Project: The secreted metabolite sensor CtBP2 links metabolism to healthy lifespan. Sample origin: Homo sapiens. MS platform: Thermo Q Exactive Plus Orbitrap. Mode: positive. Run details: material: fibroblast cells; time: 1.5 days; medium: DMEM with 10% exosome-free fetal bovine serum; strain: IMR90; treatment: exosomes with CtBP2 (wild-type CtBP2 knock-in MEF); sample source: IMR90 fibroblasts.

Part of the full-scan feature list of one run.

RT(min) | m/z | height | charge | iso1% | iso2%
17.69 | 65.060 | 2.5e5 | - | - | -
17.69 | 205.068 | 1.9e5 | 1 | 7 | -
17.69 | 85.028 | 1.6e5 | - | - | -
17.69 | 301.085 | 2.4e5 | 2 | 22 | -
17.69 | 210.046 | 1.6e5 | - | - | -
17.70 | 165.076 | 4.1e6 | 1 | 3 | -
17.70 | 99.044 | 2.2e5 | - | - | -
17.71 | 147.065 | 1.5e6 | - | - | -
17.71 | 200.113 | 1.1e6 | 1 | 7 | 2
17.72 | 99.044 | 3.4e5 | - | - | -
17.72 | 93.055 | 2.1e5 | - | - | -
17.73 | 183.086 | 5.5e7 | - | - | -
17.73 | 111.044 | 5.7e5 | - | - | -
17.73 | 423.601 | 2.4e5 | 2 | 31 | -
17.74 | 392.124 | 5.1e5 | 2 | 27 | -
17.74 | 83.049 | 4.1e5 | - | - | -
17.74 | 69.033 | 3.9e5 | - | - | -
17.76 | 129.054 | 2.2e6 | - | - | -
17.76 | 183.079 | 1.7e5 | - | - | -
17.76 | 183.079 | 1.6e5 | - | - | -
17.76 | 99.044 | 5.9e5 | 1 | 7 | -
17.77 | 111.044 | 9.2e5 | - | - | -
17.77 | 69.033 | 5.8e5 | 1 | 6 | -
17.78 | 192.138 | 1.1e6 | 1 | 14 | -
17.78 | 183.082 | 7.2e5 | 1 | 5 | -
17.78 | 365.152 | 5.8e5 | - | - | -
17.78 | 183.058 | 2.0e5 | - | - | -
17.79 | 87.044 | 2.7e5 | - | - | -
17.79 | 148.068 | 2.3e5 | - | - | -
17.80 | 308.100 | 1.6e6 | 1 | 9 | 5
17.80 | 365.174 | 8.2e5 | 1 | 11 | -
17.80 | 83.049 | 7.0e5 | - | - | -
17.80 | 99.044 | 6.3e5 | - | - | -
17.80 | 365.183 | 1.7e5 | - | - | -
17.81 | 365.176 | 7.7e5 | 1 | 12 | -
17.81 | 183.081 | 4.2e5 | - | - | -
17.82 | 69.033 | 7.6e5 | - | - | -
17.82 | 221.042 | 4.9e5 | - | - | -
17.82 | 85.028 | 4.9e5 | - | - | -
17.82 | 75.044 | 2.9e5 | - | - | -
17.82 | 61.028 | 2.1e5 | - | - | -
17.82 | 65.060 | 4.9e5 | - | - | -
17.82 | 368.172 | 3.3e5 | - | - | -
17.82 | 163.133 | 2.5e5 | 1 | 7 | -
17.82 | 183.114 | 1.5e5 | - | - | -
17.83 | 365.164 | 9.9e7 | 1 | 13 | -
17.83 | 111.044 | 1.0e6 | - | - | -
17.83 | 183.091 | 4.8e5 | - | - | -
17.83 | 175.060 | 3.7e5 | - | - | -
17.83 | 435.294 | 3.2e5 | - | - | -
17.83 | 183.093 | 2.1e5 | - | - | -
17.84 | 193.070 | 2.0e5 | - | - | -
17.85 | 165.076 | 1.1e7 | 1 | 6 | 1
17.85 | 147.065 | 3.3e6 | - | - | -
17.85 | 129.054 | 2.9e6 | - | - | -
17.85 | 99.044 | 7.7e5 | - | - | -
17.85 | 87.044 | 2.8e5 | 1 | 4 | -
17.86 | 111.044 | 1.1e6 | - | - | -
17.86 | 183.090 | 5.0e5 | - | - | -
17.86 | 117.054 | 1.7e5 | - | - | -
17.87 | 367.169 | 2.2e6 | - | - | -
17.87 | 93.055 | 8.3e5 | - | - | -
17.87 | 69.033 | 7.8e5 | - | - | -
17.87 | 83.049 | 7.0e5 | - | - | -
17.88 | 85.028 | 5.8e5 | - | - | -
17.88 | 75.044 | 3.3e5 | - | - | -
17.88 | 87.044 | 3.3e5 | - | - | -
17.90 | 365.243 | 1.8e5 | - | - | -
17.91 | 165.076 | 1.2e7 | 1 | 6 | -
17.91 | 111.044 | 1.1e6 | - | - | -
17.91 | 365.152 | 5.5e5 | - | - | -
17.92 | 183.086 | 1.0e8 | 1 | 7 | 1
17.92 | 147.065 | 3.7e6 | 1 | 7 | -
17.92 | 129.054 | 3.0e6 | 1 | 8 | 1
17.92 | 99.044 | 7.9e5 | - | - | -
17.92 | 185.101 | 2.3e5 | - | - | -
17.92 | 61.028 | 1.8e5 | - | - | -
17.94 | 376.149 | 2.8e5 | 2 | 39 | -
17.95 | 221.042 | 1.8e6 | 1 | 6 | -
17.95 | 387.146 | 9.5e5 | 1 | 12 | -
17.95 | 183.082 | 8.5e5 | 1 | 6 | -
17.95 | 205.068 | 2.8e5 | - | - | -
17.95 | 285.110 | 2.3e5 | - | - | -
17.95 | 183.058 | 1.8e5 | - | - | -
17.96 | 75.044 | 2.9e5 | - | - | -
17.97 | 61.028 | 1.9e5 | - | - | -
17.98 | 165.076 | 1.1e7 | 1 | 6 | -
17.98 | 147.065 | 3.3e6 | - | - | -
17.98 | 83.049 | 6.6e5 | - | - | -
17.98 | 85.028 | 5.2e5 | - | - | -
18.00 | 183.082 | 7.6e5 | - | - | -
18.00 | 365.152 | 5.4e5 | - | - | -
18.01 | 335.105 | 1.6e5 | - | - | -
18.01 | 183.082 | 6.0e5 | - | - | -
18.01 | 365.155 | 3.8e5 | - | - | -
18.01 | 183.116 | 1.9e5 | - | - | -
18.02 | 99.044 | 5.2e5 | - | - | -
18.02 | 183.057 | 2.1e5 | - | - | -
18.02 | 365.083 | 1.5e5 | - | - | -
18.03 | 221.042 | 1.6e6 | 1 | 8 | 11
